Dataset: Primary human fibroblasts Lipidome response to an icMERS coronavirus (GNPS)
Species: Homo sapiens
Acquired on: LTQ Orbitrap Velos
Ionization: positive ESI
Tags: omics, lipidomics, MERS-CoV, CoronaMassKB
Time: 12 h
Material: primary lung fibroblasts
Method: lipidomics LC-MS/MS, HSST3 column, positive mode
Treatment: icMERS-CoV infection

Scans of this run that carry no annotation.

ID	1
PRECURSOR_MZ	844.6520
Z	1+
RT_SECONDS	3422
[184.066, 5%]
[281.202, 4%]
[283.246, 5%]
[588.769, 5%]
[589.980, 4%]
[599.650, 5%]
[659.865, 28%]
[661.693, 5%]
[703.710, 35%]
[784.861, 12%]
[785.726, 13%]
[786.781, 100%]
[809.929, 5%]
[826.676, 49%]
[827.678, 10%]
$$$$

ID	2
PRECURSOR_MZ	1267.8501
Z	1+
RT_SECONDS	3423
[263.107, 11%]
[309.218, 33%]
[340.854, 16%]
[399.355, 29%]
[443.305, 20%]
[573.595, 34%]
[598.674, 26%]
[607.624, 10%]
[641.358, 10%]
[757.922, 44%]
[783.488, 15%]
[809.890, 20%]
[810.742, 20%]
[842.370, 17%]
[867.837, 13%]
[949.948, 26%]
[961.227, 100%]
[963.439, 50%]
[977.101, 27%]
[1041.125, 30%]
[1094.060, 21%]
[1125.107, 15%]
[1222.442, 45%]
[1231.914, 12%]
[1236.109, 69%]
[1240.012, 31%]
[1249.707, 39%]
[1250.456, 99%]
$$$$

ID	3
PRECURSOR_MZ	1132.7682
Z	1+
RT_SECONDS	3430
[253.179, 7%]
[326.298, 5%]
[335.374, 6%]
[528.524, 18%]
[638.417, 6%]
[672.766, 6%]
[708.005, 7%]
[722.660, 6%]
[813.034, 6%]
[833.070, 5%]
[833.717, 6%]
[871.381, 12%]
[959.218, 9%]
[967.370, 12%]
[970.925, 13%]
[991.533, 14%]
[1003.667, 5%]
[1032.992, 18%]
[1033.994, 11%]
[1038.458, 10%]
[1074.222, 5%]
[1075.021, 5%]
[1086.546, 7%]
[1101.186, 16%]
[1105.362, 10%]
[1115.171, 100%]
[1116.028, 5%]
[1124.126, 10%]
$$$$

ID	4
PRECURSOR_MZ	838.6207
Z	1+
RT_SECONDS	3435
[184.107, 100%]
[185.073, 26%]
[186.040, 8%]
[653.834, 17%]
$$$$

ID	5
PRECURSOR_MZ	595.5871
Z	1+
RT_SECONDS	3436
[535.237, 4%]
[537.629, 100%]
[576.988, 6%]
[577.633, 17%]
[578.662, 7%]
$$$$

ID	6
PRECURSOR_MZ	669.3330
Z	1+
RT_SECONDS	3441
[277.328, 9%]
[295.359, 65%]
[311.362, 5%]
[340.061, 21%]
[613.684, 8%]
[650.787, 20%]
[652.234, 100%]
$$$$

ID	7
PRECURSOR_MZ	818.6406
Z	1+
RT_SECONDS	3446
[184.014, 100%]
[550.436, 12%]
[633.676, 51%]
[677.693, 30%]
[759.669, 29%]
[760.682, 6%]
[775.574, 18%]
[800.846, 17%]
[801.833, 6%]
$$$$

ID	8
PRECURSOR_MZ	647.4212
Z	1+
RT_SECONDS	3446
[423.171, 11%]
[479.230, 53%]
[535.284, 100%]
[535.352, 54%]
[591.356, 64%]
[647.419, 16%]
$$$$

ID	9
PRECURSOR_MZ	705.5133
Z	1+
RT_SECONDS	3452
[184.068, 100%]
[185.040, 10%]
[227.254, 7%]
[340.350, 5%]
[341.358, 6%]
[364.392, 9%]
[365.352, 21%]
[366.388, 11%]
[367.270, 5%]
[391.417, 7%]
[392.430, 9%]
[563.663, 4%]
[564.731, 15%]
[589.623, 4%]
[644.785, 4%]
[645.822, 11%]
[647.711, 23%]
[649.649, 11%]
[669.842, 15%]
[673.775, 5%]
[686.727, 34%]
[687.777, 50%]
[688.801, 9%]
$$$$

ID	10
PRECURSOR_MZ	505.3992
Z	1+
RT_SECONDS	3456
[235.294, 5%]
[281.315, 7%]
[283.168, 6%]
[337.335, 4%]
[407.479, 5%]
[417.164, 5%]
[445.668, 5%]
[446.479, 5%]
[449.692, 6%]
[469.551, 8%]
[487.564, 100%]
[488.527, 13%]
[497.047, 9%]
$$$$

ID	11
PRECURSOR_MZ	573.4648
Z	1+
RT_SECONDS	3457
[233.116, 21%]
[299.317, 7%]
[300.268, 7%]
[313.302, 6%]
[317.284, 5%]
[356.402, 5%]
[383.339, 8%]
[384.475, 10%]
[412.457, 5%]
[447.529, 5%]
[461.469, 5%]
[468.486, 12%]
[497.503, 4%]
[499.428, 7%]
[500.750, 4%]
[515.609, 20%]
[517.527, 10%]
[527.744, 6%]
[529.568, 5%]
[537.342, 6%]
[541.549, 6%]
[545.686, 4%]
[554.638, 24%]
[555.624, 100%]
[556.547, 21%]
$$$$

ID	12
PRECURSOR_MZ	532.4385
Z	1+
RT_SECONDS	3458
[346.321, 7%]
[514.603, 34%]
[515.499, 100%]
$$$$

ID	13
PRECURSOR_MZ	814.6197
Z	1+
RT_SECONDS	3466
[184.090, 100%]
[185.063, 25%]
[186.056, 10%]
[629.687, 20%]
[673.763, 5%]
[755.649, 17%]
[771.647, 47%]
[796.919, 6%]
$$$$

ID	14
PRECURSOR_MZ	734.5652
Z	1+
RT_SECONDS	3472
[184.036, 100%]
[591.660, 12%]
[592.680, 52%]
[593.632, 93%]
[594.299, 4%]
$$$$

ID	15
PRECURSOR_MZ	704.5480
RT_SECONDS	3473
[184.073, 100%]
[185.076, 6%]
[267.286, 4%]
[313.273, 8%]
[314.276, 8%]
[315.279, 6%]
[339.288, 43%]
[340.292, 71%]
[341.294, 50%]
[364.260, 6%]
[365.263, 10%]
[366.266, 6%]
$$$$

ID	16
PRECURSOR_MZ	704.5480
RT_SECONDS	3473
[184.072, 8%]
[339.363, 16%]
[340.375, 29%]
[341.384, 16%]
[364.353, 82%]
[365.348, 100%]
[366.335, 52%]
[390.361, 11%]
[391.375, 16%]
[392.374, 11%]
[563.683, 17%]
[685.745, 17%]
[686.697, 36%]
$$$$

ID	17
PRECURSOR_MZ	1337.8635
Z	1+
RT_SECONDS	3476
[366.154, 16%]
[429.472, 18%]
[545.585, 23%]
[604.526, 23%]
[606.626, 25%]
[640.778, 26%]
[716.782, 34%]
[769.039, 25%]
[770.797, 50%]
[786.515, 55%]
[787.886, 18%]
[970.181, 16%]
[971.629, 100%]
[972.991, 50%]
[997.971, 19%]
[1071.804, 29%]
[1096.309, 17%]
[1133.097, 20%]
[1134.045, 45%]
[1134.898, 86%]
[1216.007, 16%]
[1217.782, 23%]
[1247.308, 20%]
[1279.598, 24%]
[1319.144, 75%]
[1320.027, 49%]
[1320.748, 18%]
[1321.419, 20%]
$$$$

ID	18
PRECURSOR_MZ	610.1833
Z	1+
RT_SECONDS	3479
[149.045, 17%]
[167.055, 5%]
[221.084, 26%]
[239.094, 17%]
[281.051, 13%]
[285.009, 29%]
[299.061, 22%]
[344.976, 5%]
[355.069, 100%]
[400.984, 11%]
[415.036, 11%]
[418.995, 8%]
$$$$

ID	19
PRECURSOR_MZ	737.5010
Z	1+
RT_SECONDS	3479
[116.107, 8%]
[123.116, 16%]
[146.981, 11%]
[184.072, 50%]
[185.076, 16%]
[186.077, 14%]
[311.294, 7%]
[368.351, 100%]
[394.367, 5%]
[591.529, 4%]
[613.512, 4%]
$$$$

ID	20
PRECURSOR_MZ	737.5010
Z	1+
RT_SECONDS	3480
[184.030, 18%]
[185.063, 5%]
[368.375, 100%]
[450.490, 5%]
[613.704, 34%]
[679.772, 6%]
[690.667, 6%]
[702.721, 6%]
[718.857, 6%]
[719.728, 11%]
[720.792, 7%]
$$$$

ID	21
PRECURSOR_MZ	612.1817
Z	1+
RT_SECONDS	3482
[149.044, 25%]
[151.041, 5%]
[167.055, 8%]
[221.084, 31%]
[222.084, 9%]
[223.080, 13%]
[239.094, 19%]
[240.095, 6%]
[241.091, 8%]
[281.051, 12%]
[282.051, 5%]
[283.048, 9%]
[285.009, 26%]
[286.009, 12%]
[287.006, 21%]
[299.061, 21%]
[300.062, 9%]
[301.058, 15%]
[346.973, 6%]
[355.069, 64%]
[356.070, 40%]
[357.067, 100%]
[400.983, 4%]
[401.984, 4%]
[402.982, 13%]
[415.035, 4%]
[417.034, 13%]
[420.992, 10%]
$$$$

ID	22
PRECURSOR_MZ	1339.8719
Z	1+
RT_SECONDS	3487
[540.873, 18%]
[561.522, 21%]
[566.859, 31%]
[605.976, 19%]
[642.705, 17%]
[674.123, 17%]
[711.317, 20%]
[774.871, 100%]
[783.804, 20%]
[789.040, 17%]
[800.894, 60%]
[813.817, 30%]
[931.973, 18%]
[946.003, 30%]
[989.070, 36%]
[1082.681, 17%]
[1090.192, 18%]
[1157.809, 29%]
[1210.241, 70%]
[1213.241, 17%]
[1226.957, 42%]
[1268.105, 29%]
[1279.406, 40%]
[1280.783, 29%]
[1282.072, 37%]
[1302.427, 37%]
[1308.113, 43%]
[1322.407, 87%]
$$$$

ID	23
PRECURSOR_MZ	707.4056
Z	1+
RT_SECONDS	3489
[184.013, 20%]
[322.041, 28%]
[333.350, 28%]
[351.396, 100%]
[565.655, 7%]
[566.643, 5%]
[688.765, 8%]
[689.839, 17%]
[690.490, 50%]
$$$$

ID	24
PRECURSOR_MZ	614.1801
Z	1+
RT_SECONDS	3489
[149.044, 22%]
[151.041, 11%]
[221.084, 19%]
[222.084, 11%]
[223.080, 23%]
[239.094, 13%]
[240.095, 8%]
[241.091, 15%]
[283.048, 11%]
[285.009, 13%]
[286.009, 11%]
[287.006, 28%]
[288.006, 8%]
[289.004, 8%]
[299.061, 10%]
[300.061, 8%]
[301.058, 23%]
[302.059, 7%]
[355.069, 22%]
[356.069, 27%]
[357.067, 100%]
[358.067, 47%]
[359.064, 60%]
[402.981, 8%]
[404.979, 12%]
[417.033, 9%]
[419.032, 11%]
[422.990, 7%]
$$$$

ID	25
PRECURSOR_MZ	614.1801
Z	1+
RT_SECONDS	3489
[223.086, 4%]
[283.068, 6%]
[355.128, 18%]
[356.116, 28%]
[357.120, 100%]
[358.096, 53%]
[359.080, 66%]
[373.174, 7%]
[581.219, 11%]
[597.244, 7%]
$$$$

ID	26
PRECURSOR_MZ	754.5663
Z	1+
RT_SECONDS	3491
[361.340, 16%]
[362.348, 26%]
[363.357, 18%]
[392.388, 69%]
[393.360, 100%]
[394.323, 55%]
[613.654, 40%]
[695.620, 4%]
[735.725, 9%]
[736.712, 41%]
$$$$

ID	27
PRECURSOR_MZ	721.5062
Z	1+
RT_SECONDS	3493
[184.144, 100%]
[185.131, 20%]
[598.803, 5%]
[663.581, 58%]
[705.568, 7%]
$$$$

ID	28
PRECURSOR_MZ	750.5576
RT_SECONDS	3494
[184.071, 31%]
[185.216, 10%]
[359.304, 13%]
[361.360, 13%]
[364.348, 62%]
[365.333, 5%]
[387.346, 25%]
[390.358, 55%]
[392.366, 50%]
[412.424, 10%]
[609.739, 13%]
[625.808, 4%]
[626.727, 7%]
[663.609, 37%]
[707.631, 100%]
[732.720, 32%]
[733.791, 6%]
$$$$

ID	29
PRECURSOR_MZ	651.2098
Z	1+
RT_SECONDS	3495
[311.297, 4%]
[341.385, 6%]
[349.407, 4%]
[425.077, 6%]
[492.780, 5%]
[508.657, 5%]
[519.585, 7%]
[531.607, 4%]
[539.503, 7%]
[552.939, 5%]
[557.594, 11%]
[563.050, 6%]
[590.852, 11%]
[591.727, 8%]
[592.966, 6%]
[593.688, 16%]
[594.662, 19%]
[595.610, 44%]
[605.665, 10%]
[615.787, 6%]
[618.795, 5%]
[619.760, 13%]
[621.749, 5%]
[632.757, 100%]
[633.699, 83%]
[634.800, 10%]
$$$$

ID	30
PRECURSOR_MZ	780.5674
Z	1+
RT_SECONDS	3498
[184.010, 4%]
[387.342, 13%]
[388.367, 24%]
[389.354, 15%]
[390.324, 11%]
[391.335, 12%]
[392.358, 43%]
[393.348, 56%]
[394.347, 25%]
[638.739, 16%]
[639.703, 100%]
[721.533, 6%]
[761.805, 5%]
[762.731, 21%]
$$$$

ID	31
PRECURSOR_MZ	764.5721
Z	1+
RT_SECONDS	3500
[184.116, 92%]
[185.112, 22%]
[186.043, 12%]
[264.332, 4%]
[378.381, 100%]
[387.411, 27%]
[392.323, 7%]
[404.392, 8%]
[406.461, 19%]
[463.421, 4%]
[579.675, 36%]
[584.854, 13%]
[618.891, 5%]
[623.719, 16%]
[663.558, 37%]
[746.690, 22%]
[747.790, 6%]
$$$$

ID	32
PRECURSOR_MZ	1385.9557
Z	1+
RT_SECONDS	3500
[482.751, 11%]
[497.827, 13%]
[527.326, 23%]
[532.083, 27%]
[617.520, 10%]
[692.814, 12%]
[693.434, 8%]
[785.481, 17%]
[963.692, 12%]
[1020.878, 12%]
[1083.522, 15%]
[1087.183, 24%]
[1183.033, 53%]
[1183.942, 100%]
[1265.428, 24%]
[1272.121, 22%]
[1325.441, 32%]
[1326.288, 54%]
[1337.738, 30%]
$$$$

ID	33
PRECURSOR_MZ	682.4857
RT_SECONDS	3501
[287.294, 5%]
[400.465, 5%]
[423.468, 4%]
[437.388, 6%]
[525.354, 5%]
[537.687, 9%]
[549.650, 8%]
[562.753, 6%]
[568.818, 5%]
[569.791, 5%]
[624.794, 7%]
[626.499, 7%]
[647.340, 4%]
[650.617, 5%]
[663.913, 5%]
[664.894, 38%]
[665.702, 100%]
$$$$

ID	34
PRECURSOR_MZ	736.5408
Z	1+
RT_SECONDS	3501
[184.073, 100%]
[185.076, 25%]
[186.077, 9%]
[294.315, 38%]
[295.318, 38%]
[296.322, 6%]
[495.260, 9%]
[551.325, 19%]
[607.387, 15%]
$$$$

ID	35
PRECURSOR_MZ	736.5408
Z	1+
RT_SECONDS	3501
[184.057, 31%]
[185.016, 10%]
[294.365, 14%]
[295.370, 27%]
[296.313, 4%]
[607.473, 6%]
[663.570, 100%]
[718.861, 4%]
$$$$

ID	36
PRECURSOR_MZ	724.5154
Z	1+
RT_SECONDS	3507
[184.082, 8%]
[311.333, 29%]
[361.376, 20%]
[364.332, 34%]
[583.689, 5%]
[600.672, 4%]
[601.685, 4%]
[609.598, 7%]
[663.637, 6%]
[664.612, 55%]
[665.581, 100%]
[681.594, 81%]
[705.673, 6%]
[706.662, 14%]
[707.544, 4%]
$$$$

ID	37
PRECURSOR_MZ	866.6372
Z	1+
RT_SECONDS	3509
[184.134, 63%]
[185.143, 23%]
[186.147, 5%]
[204.164, 36%]
[506.546, 8%]
[563.860, 7%]
[593.671, 5%]
[607.669, 11%]
[611.727, 36%]
[639.728, 4%]
[655.801, 5%]
[663.647, 8%]
[681.728, 100%]
[735.726, 6%]
[760.884, 7%]
[779.846, 5%]
[781.908, 6%]
[802.509, 5%]
[803.878, 7%]
[806.866, 18%]
[807.697, 6%]
[817.476, 7%]
[820.337, 5%]
[830.912, 11%]
[836.111, 4%]
[848.098, 9%]
[848.872, 57%]
[849.917, 7%]
$$$$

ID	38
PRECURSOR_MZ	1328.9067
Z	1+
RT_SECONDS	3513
[328.058, 6%]
[440.332, 6%]
[495.441, 12%]
[496.343, 21%]
[497.396, 18%]
[552.425, 22%]
[553.589, 24%]
[607.537, 6%]
[608.551, 17%]
[609.490, 26%]
[610.542, 8%]
[663.563, 43%]
[664.562, 100%]
[665.582, 97%]
[666.518, 28%]
[675.614, 4%]
[863.083, 4%]
[1034.219, 5%]
[1037.179, 5%]
[1078.652, 5%]
[1226.001, 5%]
[1285.798, 7%]
[1294.412, 7%]
$$$$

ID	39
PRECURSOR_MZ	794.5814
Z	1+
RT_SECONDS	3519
[184.096, 99%]
[526.570, 12%]
[653.800, 100%]
[735.734, 22%]
$$$$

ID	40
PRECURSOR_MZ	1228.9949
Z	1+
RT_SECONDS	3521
[309.280, 30%]
[442.439, 44%]
[498.346, 20%]
[645.538, 26%]
[681.716, 18%]
[705.723, 25%]
[721.828, 57%]
[813.150, 34%]
[824.277, 17%]
[829.969, 23%]
[883.319, 31%]
[925.164, 18%]
[926.815, 36%]
[971.248, 22%]
[997.157, 37%]
[1036.926, 20%]
[1054.834, 55%]
[1069.093, 23%]
[1095.205, 38%]
[1097.001, 46%]
[1110.889, 64%]
[1111.677, 28%]
[1151.332, 89%]
[1169.152, 84%]
[1171.197, 34%]
[1195.150, 28%]
[1211.333, 41%]
[1212.061, 100%]
$$$$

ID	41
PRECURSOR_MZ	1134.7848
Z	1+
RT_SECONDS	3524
[309.308, 51%]
[358.339, 37%]
[450.437, 44%]
[498.473, 40%]
[507.049, 29%]
[557.308, 37%]
[606.674, 57%]
[608.784, 73%]
[630.777, 43%]
[631.547, 38%]
[664.752, 55%]
[717.611, 29%]
[744.669, 44%]
[782.808, 54%]
[786.766, 57%]
[792.879, 32%]
[866.647, 72%]
[884.271, 30%]
[955.026, 64%]
[971.016, 44%]
[989.947, 50%]
[1006.396, 41%]
[1013.041, 37%]
[1014.360, 32%]
[1086.955, 30%]
[1103.322, 38%]
[1114.016, 78%]
[1117.025, 100%]
$$$$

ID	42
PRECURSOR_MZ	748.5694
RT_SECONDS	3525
[184.103, 36%]
[185.052, 7%]
[605.687, 10%]
[606.735, 14%]
[607.701, 100%]
[608.405, 5%]
$$$$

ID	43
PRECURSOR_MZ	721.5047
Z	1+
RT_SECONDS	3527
[184.006, 100%]
[185.084, 7%]
[579.610, 19%]
[580.641, 78%]
[704.652, 4%]
$$$$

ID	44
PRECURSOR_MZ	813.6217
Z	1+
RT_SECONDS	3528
[184.082, 100%]
[185.063, 20%]
[628.689, 11%]
[754.765, 5%]
[795.835, 10%]
$$$$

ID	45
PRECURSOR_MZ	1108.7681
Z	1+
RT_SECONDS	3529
[255.304, 49%]
[325.390, 44%]
[326.256, 22%]
[387.436, 47%]
[426.473, 24%]
[464.396, 23%]
[498.469, 34%]
[504.488, 47%]
[505.571, 39%]
[686.833, 19%]
[688.929, 40%]
[724.693, 24%]
[742.668, 22%]
[800.053, 23%]
[824.591, 18%]
[827.140, 31%]
[839.917, 24%]
[883.968, 27%]
[928.947, 28%]
[936.782, 43%]
[1016.908, 31%]
[1031.980, 25%]
[1047.459, 73%]
[1049.126, 30%]
[1051.161, 23%]
[1077.020, 20%]
[1090.808, 100%]
[1092.143, 71%]
$$$$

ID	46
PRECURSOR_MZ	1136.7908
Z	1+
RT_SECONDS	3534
[311.361, 28%]
[387.801, 15%]
[463.350, 23%]
[486.391, 12%]
[499.229, 18%]
[585.800, 19%]
[617.518, 30%]
[631.432, 16%]
[665.751, 14%]
[712.005, 12%]
[731.700, 19%]
[770.843, 13%]
[780.761, 24%]
[808.956, 12%]
[817.563, 13%]
[823.067, 22%]
[826.792, 12%]
[876.926, 17%]
[897.845, 13%]
[946.874, 13%]
[962.230, 12%]
[986.449, 16%]
[989.025, 30%]
[1077.966, 43%]
[1093.038, 23%]
[1102.272, 15%]
[1105.157, 21%]
[1119.149, 100%]
$$$$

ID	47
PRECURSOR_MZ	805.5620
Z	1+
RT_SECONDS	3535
[184.073, 100%]
[185.076, 10%]
[237.079, 9%]
$$$$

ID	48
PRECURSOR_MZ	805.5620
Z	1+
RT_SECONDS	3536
[184.127, 8%]
[390.396, 9%]
[391.412, 8%]
[418.359, 21%]
[419.373, 18%]
[606.766, 16%]
[620.674, 10%]
[664.859, 7%]
[746.015, 7%]
[746.992, 22%]
[747.742, 100%]
[756.498, 14%]
[762.760, 6%]
[787.763, 31%]
$$$$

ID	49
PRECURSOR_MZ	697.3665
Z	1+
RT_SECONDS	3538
[305.328, 20%]
[323.331, 100%]
[340.052, 29%]
[680.280, 80%]
$$$$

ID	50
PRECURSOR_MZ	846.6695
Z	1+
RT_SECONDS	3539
[184.093, 56%]
[283.298, 7%]
[507.499, 7%]
[508.449, 6%]
[549.752, 4%]
[552.572, 7%]
[590.753, 11%]
[591.772, 14%]
[605.646, 6%]
[660.883, 9%]
[661.744, 62%]
[663.698, 10%]
[684.913, 4%]
[705.746, 100%]
[706.820, 5%]
[786.935, 19%]
[787.701, 73%]
[788.779, 39%]
[810.879, 10%]
[811.783, 4%]
[815.048, 4%]
[828.788, 61%]
[829.704, 18%]
$$$$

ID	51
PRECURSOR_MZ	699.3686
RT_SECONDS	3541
[306.378, 6%]
[307.384, 10%]
[323.355, 77%]
[324.370, 54%]
[325.331, 36%]
[340.015, 18%]
[341.049, 9%]
[342.022, 20%]
[680.686, 23%]
[681.547, 44%]
[682.426, 100%]
$$$$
